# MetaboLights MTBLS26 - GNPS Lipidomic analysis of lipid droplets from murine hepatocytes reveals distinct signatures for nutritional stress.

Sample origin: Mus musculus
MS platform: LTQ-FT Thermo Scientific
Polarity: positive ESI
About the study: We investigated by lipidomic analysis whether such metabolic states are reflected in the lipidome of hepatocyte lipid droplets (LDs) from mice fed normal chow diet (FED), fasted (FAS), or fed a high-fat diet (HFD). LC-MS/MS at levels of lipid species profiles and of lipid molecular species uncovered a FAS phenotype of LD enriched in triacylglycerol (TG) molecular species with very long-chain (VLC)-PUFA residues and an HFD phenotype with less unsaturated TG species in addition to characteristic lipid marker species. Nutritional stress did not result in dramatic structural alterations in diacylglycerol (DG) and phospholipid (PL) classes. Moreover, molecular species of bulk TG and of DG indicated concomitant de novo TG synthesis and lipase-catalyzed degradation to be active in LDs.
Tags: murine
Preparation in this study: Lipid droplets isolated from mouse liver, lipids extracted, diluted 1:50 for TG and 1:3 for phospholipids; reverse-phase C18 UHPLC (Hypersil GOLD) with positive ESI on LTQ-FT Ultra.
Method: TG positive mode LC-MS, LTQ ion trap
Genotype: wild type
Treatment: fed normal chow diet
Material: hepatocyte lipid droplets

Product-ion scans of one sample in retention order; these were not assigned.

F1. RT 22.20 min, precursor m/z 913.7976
{"data": [[896.7685, 25], [895.6924, 42], [867.6268, 87], [853.6826, 8], [798.5455, 3], [733.3636, 3], [671.5556, 58], [659.4655, 11], [657.4976, 52], [645.4994, 22], [643.4778, 23], [635.6364, 4], [631.3058, 23], [629.3636, 3], [616.3184, 6], [615.4545, 3], [609.4082, 6], [605.5859, 20], [601.5669, 17], [597.7018, 24], [591.7750, 7], [587.6782, 9], [585.5977, 16], [584.4190, 7], [577.6364, 3], [575.4371, 100], [573.5063, 59], [563.7627, 8], [555.4545, 3], [549.3554, 66], [548.3636, 3], [547.2728, 3], [339.4062, 10], [319.1797, 13], [294.1694, 14], [238.9091, 3]]}

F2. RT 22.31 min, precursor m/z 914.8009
{"data": [[897.0438, 12], [886.4124, 12], [868.5414, 100], [832.8622, 8], [752.4984, 7], [672.5455, 2], [658.6331, 9], [644.4545, 4], [634.3984, 6], [632.4072, 6], [610.7273, 3], [606.4545, 4], [586.7273, 2], [578.5907, 7], [576.5546, 30], [574.7347, 11], [574.2242, 8], [568.6364, 2], [550.4703, 17], [548.5041, 8], [537.3636, 2], [365.2727, 3], [216.0000, 3]]}

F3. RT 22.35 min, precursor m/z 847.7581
{"data": [[830.6222, 76], [830.0504, 16], [812.5717, 15], [602.4521, 25], [601.4910, 8], [578.4901, 5], [577.4950, 4], [576.4358, 78], [575.4819, 33], [574.4057, 100], [573.4456, 45], [550.4756, 60], [549.4898, 30], [548.4102, 21], [547.4794, 11], [314.2357, 2], [313.3063, 2]]}

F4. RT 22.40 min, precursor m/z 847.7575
{"data": [[831.1440, 3], [830.5298, 74], [812.7495, 9], [794.4078, 2], [602.4446, 26], [601.4276, 9], [578.6246, 3], [576.4738, 56], [575.4829, 39], [574.4252, 100], [573.4064, 35], [550.4718, 43], [549.4557, 32], [548.3619, 25], [547.5178, 13], [319.3697, 3], [313.3155, 2], [312.2338, 2], [263.9642, 2]]}

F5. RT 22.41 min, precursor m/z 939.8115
{"data": [[921.8469, 33], [911.3381, 11], [895.9578, 5], [893.5940, 100], [868.7652, 5], [862.0336, 9], [855.7440, 9], [824.7323, 8], [818.5013, 4], [683.4675, 27], [669.7709, 7], [669.2286, 5], [661.6475, 11], [660.7786, 9], [659.6747, 27], [658.9310, 7], [657.4842, 11], [655.9597, 6], [631.6750, 40], [630.7346, 12], [629.5623, 19], [627.8627, 4], [611.5198, 20], [610.8037, 8], [601.5280, 39], [599.4247, 48], [593.5118, 4], [575.4900, 66], [550.4123, 4], [525.5896, 4], [461.6686, 4], [411.3268, 4], [375.2247, 4], [351.2250, 4], [319.0944, 19], [317.1762, 11]]}

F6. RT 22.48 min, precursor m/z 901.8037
{"data": [[884.7374, 9], [883.6465, 100], [882.8649, 4], [865.6236, 9], [645.4074, 26], [627.4616, 3], [623.4773, 2], [621.4612, 10], [619.4074, 3], [604.5267, 3], [603.5151, 20], [602.5130, 23], [601.5140, 24], [600.5055, 19], [599.4948, 9], [597.4267, 18], [577.4200, 3], [575.4182, 4], [337.1862, 2]]}

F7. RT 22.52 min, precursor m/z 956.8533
{"data": [[939.7178, 100], [938.7724, 19], [921.7965, 5], [661.5742, 6], [660.5541, 5], [631.5291, 23], [630.5453, 19], [629.5578, 4], [628.5223, 2]]}

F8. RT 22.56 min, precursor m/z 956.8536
{"data": [[939.7147, 100], [938.7165, 7], [921.7969, 5], [661.5540, 8], [660.5782, 4], [631.5486, 30], [630.5361, 17], [629.5237, 3]]}

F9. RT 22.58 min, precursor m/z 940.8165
{"data": [[922.8386, 29], [894.4522, 100], [893.5897, 5], [872.5964, 7], [842.6397, 8], [816.6850, 6], [746.7736, 7], [691.9561, 7], [685.4940, 6], [684.7695, 6], [662.7116, 14], [660.2283, 6], [659.5041, 6], [656.6800, 5], [647.4545, 4], [637.5839, 6], [632.6563, 18], [631.5270, 39], [630.5861, 8], [629.7925, 9], [602.5699, 6], [600.5680, 31], [599.5156, 30], [576.3931, 53], [575.4281, 43], [570.2284, 11], [552.8619, 5], [550.7751, 9], [514.6743, 6], [511.8596, 10], [375.2727, 4], [320.2673, 10], [319.3162, 7], [317.2213, 8], [275.3204, 5], [265.1279, 6]]}

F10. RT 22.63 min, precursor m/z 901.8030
{"data": [[884.6286, 31], [883.6479, 100], [866.7318, 2], [865.6343, 8], [645.4053, 17], [627.4120, 3], [626.4364, 2], [621.4257, 6], [605.4658, 4], [604.4484, 8], [603.4719, 28], [602.5062, 23], [601.5087, 30], [600.4797, 19], [599.5250, 7], [597.4135, 9], [579.5986, 3], [577.3894, 3], [575.4559, 2]]}

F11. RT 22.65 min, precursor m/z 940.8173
{"data": [[922.7957, 25], [920.8567, 6], [912.4505, 19], [902.7679, 8], [894.6290, 100], [872.4201, 6], [858.8182, 2], [686.1340, 6], [684.0000, 3], [660.5066, 9], [657.2728, 2], [650.6364, 3], [632.4902, 36], [631.6470, 24], [630.5561, 32], [629.3814, 9], [628.4979, 5], [627.9091, 3], [610.0000, 3], [602.4090, 5], [600.5543, 16], [599.4806, 5], [576.5252, 64], [575.4542, 63], [571.6801, 6], [566.4124, 5], [551.6819, 9], [547.3236, 5], [531.6848, 5], [524.6364, 2], [415.4991, 5], [375.0909, 2], [373.4546, 3], [369.2288, 5], [339.1367, 5], [275.0909, 2]]}

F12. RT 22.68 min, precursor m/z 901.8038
{"data": [[884.6130, 41], [883.6069, 100], [882.5777, 2], [866.6107, 3], [865.6226, 7], [645.4034, 12], [627.4368, 3], [626.4796, 3], [621.4658, 3], [605.5601, 3], [604.5372, 8], [603.4816, 31], [602.4644, 31], [601.4514, 31], [600.5126, 20], [599.4528, 6], [597.5400, 4], [579.5242, 4], [578.5032, 4], [577.4656, 3], [576.4810, 3]]}

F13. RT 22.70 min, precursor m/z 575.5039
{"data": [[501.4745, 24], [483.4850, 8], [339.2644, 14], [335.3084, 5], [319.1918, 100], [313.2027, 40], [301.2029, 11], [283.2654, 6], [277.0786, 6], [265.1786, 18], [263.1553, 71], [249.1257, 8], [245.1613, 36], [239.0764, 30], [237.1312, 15], [235.1975, 5], [221.0955, 11], [219.0997, 7], [203.0396, 9], [189.1455, 12], [187.1765, 6], [184.9933, 6], [177.0117, 14], [175.0346, 21], [173.0603, 6], [170.9777, 8], [163.0351, 24], [161.0762, 19], [158.9907, 6], [151.0505, 6], [149.0197, 22], [146.9926, 13], [144.9907, 8], [136.9799, 8], [135.0014, 15], [132.9880, 7]]}

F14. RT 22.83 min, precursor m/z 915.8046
{"data": [[894.9942, 17], [869.6855, 11], [847.7715, 10], [645.4276, 100], [635.5811, 30], [633.5016, 13], [625.4545, 4], [615.0909, 4], [613.4026, 9], [611.5488, 89], [599.5455, 5], [575.6802, 10], [549.7372, 17], [364.3636, 4], [325.3636, 5]]}

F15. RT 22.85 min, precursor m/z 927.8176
{"data": [[910.6486, 13], [909.6005, 4], [892.6069, 2], [867.4880, 6], [671.4778, 100], [653.5768, 2], [649.5151, 9], [647.5396, 8], [645.3896, 44], [627.5273, 4], [625.5884, 3], [623.3685, 4], [602.4525, 2], [599.4390, 60], [597.5700, 10], [577.5516, 12], [576.4327, 2], [575.4672, 2], [353.2871, 2], [351.1855, 20]]}

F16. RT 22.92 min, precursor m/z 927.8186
{"data": [[910.6095, 35], [867.4000, 2], [671.4478, 100], [670.9064, 4], [649.5445, 6], [647.3911, 5], [645.4199, 40], [630.2856, 6], [628.4403, 5], [627.4924, 5], [626.5164, 2], [623.5079, 6], [606.5236, 2], [605.5775, 2], [604.7577, 3], [602.3777, 3], [601.4855, 2], [599.4454, 56], [597.4823, 9], [579.7562, 3], [577.4813, 14], [575.5377, 3], [573.4564, 3], [563.4310, 2], [351.2503, 18]]}

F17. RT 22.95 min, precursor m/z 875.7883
{"data": [[858.5981, 15], [857.5878, 79], [840.5718, 2], [839.5969, 10], [603.4923, 10], [602.5000, 17], [601.4373, 100], [600.4481, 9], [599.4577, 2], [579.4208, 3], [578.4785, 9], [577.4661, 51], [576.4728, 16], [575.4332, 59], [574.5026, 3], [313.2105, 3]]}

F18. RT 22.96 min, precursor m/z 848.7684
{"data": [[831.5495, 19], [813.7578, 3], [603.5250, 5], [577.4060, 39], [576.4534, 4], [575.4868, 100], [574.5723, 3], [573.3750, 3], [551.3898, 25], [550.4754, 3], [549.3954, 33], [313.1343, 2]]}

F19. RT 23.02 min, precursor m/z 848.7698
{"data": [[832.0303, 2], [831.4688, 15], [603.5831, 2], [577.4274, 37], [575.4269, 100], [574.4795, 2], [551.4608, 33], [549.4175, 44], [263.2003, 2]]}

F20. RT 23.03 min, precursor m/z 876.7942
{"data": [[859.6404, 5], [858.5842, 76], [840.6417, 10], [604.4793, 6], [603.5009, 8], [602.4720, 100], [601.5177, 44], [601.0139, 2], [579.4911, 3], [578.4863, 47], [577.4821, 26], [576.4760, 64], [575.4858, 34], [313.2364, 2]]}

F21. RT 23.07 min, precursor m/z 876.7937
{"data": [[859.6453, 7], [858.6317, 75], [840.6341, 10], [604.5167, 7], [603.4594, 9], [602.4574, 100], [601.5366, 50], [579.5466, 3], [578.4766, 49], [577.4624, 27], [576.4084, 67], [575.4288, 34], [313.2727, 2]]}

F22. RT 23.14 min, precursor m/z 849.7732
{"data": [[832.5604, 15], [814.6350, 2], [604.6527, 4], [578.4265, 32], [577.4664, 19], [576.4709, 100], [575.4406, 54], [552.4124, 36], [551.4888, 17], [550.4380, 41], [549.5093, 22], [313.2303, 3]]}

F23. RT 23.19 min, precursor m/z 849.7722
{"data": [[832.5639, 16], [604.5357, 8], [578.4507, 33], [577.4431, 8], [576.4191, 100], [575.4506, 54], [552.3782, 28], [551.4342, 14], [550.3911, 39], [549.4362, 16], [313.2960, 2]]}

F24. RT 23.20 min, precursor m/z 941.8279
{"data": [[913.6010, 10], [895.5591, 100], [685.7047, 5], [661.5408, 12], [659.2742, 4], [657.4911, 2], [633.5377, 7], [631.5009, 6], [612.5029, 3], [601.5469, 70], [577.4777, 52], [576.5937, 2], [575.5344, 66], [573.6783, 2], [375.1781, 4], [321.2437, 4], [319.3636, 3]]}

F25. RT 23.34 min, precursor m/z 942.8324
{"data": [[914.5842, 22], [896.6210, 100], [686.4954, 3], [685.5966, 3], [660.4993, 5], [634.4025, 3], [632.5001, 4], [602.5231, 60], [601.5235, 28], [578.5546, 43], [577.6696, 23], [576.5235, 62], [575.5484, 27], [375.3572, 5], [277.1418, 3]]}

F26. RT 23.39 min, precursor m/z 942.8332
{"data": [[914.5213, 12], [906.0925, 5], [896.6690, 100], [686.6696, 17], [685.5291, 5], [660.6697, 12], [658.1265, 2], [602.5299, 34], [601.4867, 12], [578.5518, 23], [578.0436, 3], [577.4836, 14], [576.5089, 31], [575.5132, 18], [319.1930, 4]]}

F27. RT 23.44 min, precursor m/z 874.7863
{"data": [[857.5890, 48], [839.6276, 6], [603.4764, 7], [601.4402, 100], [577.4247, 53], [575.4489, 67], [313.1920, 2]]}

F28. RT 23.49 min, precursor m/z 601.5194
{"data": [[583.0648, 5], [545.4399, 30], [527.3818, 45], [509.4766, 21], [339.2380, 43], [337.1960, 18], [335.3366, 8], [321.2691, 17], [319.2025, 100], [301.1698, 11], [265.1755, 81], [263.1529, 72], [249.1268, 11], [247.1880, 24], [245.1321, 30], [243.1376, 5], [237.1693, 8], [221.1403, 5], [217.1781, 5], [213.0635, 6], [203.1236, 6], [201.0007, 5], [191.1359, 9], [189.1197, 9], [187.0193, 6], [177.0720, 10], [175.0394, 22], [171.0825, 5], [165.1261, 7], [162.9771, 18], [161.0349, 15], [158.9935, 6], [150.9947, 8], [149.0331, 21], [146.9810, 9], [144.9940, 7]]}

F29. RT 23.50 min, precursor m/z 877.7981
{"data": [[860.6024, 100], [842.8627, 9], [842.2708, 3], [621.5608, 3], [606.5178, 6], [605.5419, 7], [604.5244, 61], [603.5134, 69], [602.4944, 37], [601.4753, 7], [597.4963, 3], [580.5833, 24], [579.5096, 37], [578.4941, 60], [577.4444, 49], [576.3852, 31], [575.4288, 3], [341.2981, 2], [320.3288, 3], [314.2161, 4]]}

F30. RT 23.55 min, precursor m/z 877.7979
{"data": [[860.5872, 100], [859.6807, 6], [842.5655, 9], [621.4249, 2], [606.5554, 3], [605.4442, 4], [604.4828, 64], [603.4760, 70], [602.5145, 37], [601.6232, 6], [597.5875, 3], [580.5228, 29], [579.4789, 42], [578.4696, 49], [577.4564, 56], [576.4719, 24], [575.4536, 6]]}

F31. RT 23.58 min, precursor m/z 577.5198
{"data": [[503.4531, 15], [502.4037, 6], [340.3080, 4], [321.1964, 18], [320.2285, 25], [319.1822, 17], [314.2510, 8], [313.2178, 33], [297.2389, 5], [266.1619, 5], [265.1820, 100], [264.1762, 14], [263.1538, 12], [247.1680, 27], [246.1638, 5], [245.1535, 6], [240.1978, 5], [239.0337, 30], [238.2507, 4], [237.2362, 4], [221.1458, 5], [191.0219, 6], [177.0215, 9], [175.0955, 5], [173.1565, 4], [165.0599, 8], [163.0787, 12], [161.0117, 5], [153.0368, 5], [151.0293, 11], [149.9549, 3], [149.0315, 17], [147.0453, 4], [137.0274, 9], [134.9703, 15], [132.9853, 3]]}

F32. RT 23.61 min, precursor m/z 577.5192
{"data": [[503.4148, 14], [502.3848, 7], [339.1329, 3], [321.2062, 19], [320.2181, 23], [319.2388, 16], [314.2295, 10], [313.1935, 28], [303.3498, 3], [297.2596, 5], [266.2482, 5], [265.1548, 100], [264.1673, 11], [263.1725, 12], [247.1661, 32], [246.1333, 5], [245.1347, 7], [240.0396, 6], [239.0415, 34], [237.1823, 4], [221.1132, 4], [205.2150, 4], [191.1348, 3], [177.0296, 6], [175.0636, 5], [165.0185, 9], [163.1138, 10], [161.1032, 3], [153.0012, 5], [151.0088, 9], [148.9907, 16], [146.9784, 4], [144.9914, 3], [138.9524, 3], [136.9534, 8], [134.9624, 14]]}

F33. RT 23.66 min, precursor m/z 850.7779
{"data": [[833.6230, 9], [832.6000, 10], [604.4359, 5], [579.4137, 18], [578.4752, 29], [577.4414, 62], [576.4257, 100], [575.5060, 44], [553.4330, 13], [552.4937, 35], [551.4988, 30], [550.4582, 35], [549.5110, 12]]}

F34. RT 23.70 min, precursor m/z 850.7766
{"data": [[833.5967, 7], [832.5455, 9], [604.4735, 4], [579.4488, 11], [578.4902, 31], [577.4598, 62], [576.4776, 100], [575.5394, 40], [553.4485, 11], [552.4579, 34], [551.4479, 27], [550.4440, 29], [549.4533, 15], [313.1997, 2]]}

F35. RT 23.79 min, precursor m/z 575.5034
{"data": [[501.4181, 26], [483.4149, 6], [339.2014, 18], [335.1902, 6], [319.2200, 100], [313.2313, 42], [311.2340, 5], [301.2794, 13], [265.1574, 17], [263.1680, 67], [249.2193, 6], [247.2836, 5], [245.1478, 31], [238.9909, 22], [237.1452, 12], [235.1556, 6], [221.1588, 9], [219.1006, 7], [213.0888, 6], [189.0368, 10], [187.1063, 5], [177.0401, 11], [175.0651, 19], [173.0367, 6], [170.9622, 5], [163.0011, 22], [161.0112, 15], [159.1591, 6], [156.9980, 5], [150.9748, 7], [149.0237, 20], [146.9940, 8], [144.9503, 8], [137.1134, 8], [134.9804, 14], [132.9875, 7]]}

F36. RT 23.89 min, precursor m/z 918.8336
{"data": [[901.6903, 67], [901.1406, 19], [890.6993, 46], [883.9091, 5], [873.9456, 13], [872.6396, 96], [871.9091, 5], [859.2728, 7], [858.5883, 24], [850.5670, 19], [831.6364, 5], [764.8182, 5], [650.5865, 19], [634.2309, 12], [633.5878, 14], [632.4545, 5], [620.4151, 13], [619.4545, 6], [614.2313, 12], [603.5950, 12], [602.5455, 5], [591.3174, 13], [588.7642, 19], [578.5735, 100], [577.5564, 60], [551.5490, 27], [550.6381, 20], [438.2727, 7], [366.3145, 19], [291.1818, 7]]}

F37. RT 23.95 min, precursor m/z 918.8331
{"data": [[901.8132, 11], [900.7605, 29], [872.6971, 100], [858.5026, 7], [850.8611, 6], [850.0814, 17], [662.5992, 11], [661.2728, 3], [634.1389, 22], [617.5011, 28], [609.7794, 9], [602.7273, 3], [591.4545, 3], [578.5137, 55], [577.4285, 39], [566.1335, 12], [552.4554, 11], [551.5095, 18], [384.1374, 5]]}

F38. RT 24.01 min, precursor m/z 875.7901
{"data": [[858.5927, 74], [857.5214, 6], [840.7491, 14], [831.9776, 2], [662.4658, 2], [604.3450, 10], [602.4739, 100], [601.4274, 47], [578.4708, 52], [577.4944, 35], [576.4821, 69], [575.4115, 43], [319.2488, 2], [313.1682, 6]]}

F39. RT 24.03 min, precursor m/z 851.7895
{"data": [[834.6537, 7], [578.4268, 100], [577.3998, 50], [552.4704, 37], [551.5043, 22], [550.4913, 2]]}

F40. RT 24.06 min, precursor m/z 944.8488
{"data": [[916.4748, 23], [898.6193, 100], [688.3569, 10], [687.6195, 3], [662.4883, 5], [634.4241, 9], [633.5283, 6], [606.6378, 2], [604.5577, 48], [603.4744, 29], [578.4404, 83], [577.4301, 26], [576.5214, 2], [575.5164, 3], [321.2788, 3], [265.3238, 2]]}
